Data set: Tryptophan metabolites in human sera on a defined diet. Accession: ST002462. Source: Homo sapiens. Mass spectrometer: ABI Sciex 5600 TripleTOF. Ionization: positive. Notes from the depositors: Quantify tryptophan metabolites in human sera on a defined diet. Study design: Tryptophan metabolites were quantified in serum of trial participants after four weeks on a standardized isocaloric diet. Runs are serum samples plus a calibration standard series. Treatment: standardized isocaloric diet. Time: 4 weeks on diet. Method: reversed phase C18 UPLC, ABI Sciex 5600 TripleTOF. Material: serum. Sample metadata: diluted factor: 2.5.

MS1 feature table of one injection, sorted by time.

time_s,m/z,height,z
497,138.067,6.6e1,-
499,121.111,3.1e2,-
499,226.205,8.4e1,-
499,119.096,5.6e1,-
504,278.203,4.3e2,-
504,249.138,2.7e2,-
504,97.975,1.6e2,-
506,256.220,1.6e2,-
506,171.163,8.2e1,-
508,194.136,4.6e2,-
508,449.324,2.2e2,-
508,305.192,1.5e2,-
508,158.018,1.1e2,-
508,270.310,1.1e2,-
508,329.233,1.0e2,-
508,223.153,1.0e2,-
508,188.075,9.4e1,-
508,310.271,8.8e1,-
508,179.124,8.8e1,-
508,99.956,5.7e1,-
511,251.152,3.9e2,-
511,260.213,2.6e2,-
511,309.261,2.5e2,-
511,236.191,2.1e2,-
511,226.111,1.9e2,-
511,139.088,1.4e2,-
511,253.169,1.4e2,-
511,239.185,1.3e2,-
511,207.122,1.3e2,-
511,275.920,1.0e2,-
511,154.983,6.1e1,-
511,125.977,4.5e1,-
513,346.110,4.6e2,-
513,97.072,4.3e2,-
513,115.084,1.9e2,-
513,79.060,1.9e2,-
513,351.343,7.2e1,-
513,116.080,6.5e1,-
515,237.174,1.7e2,-
515,183.119,1.6e2,-
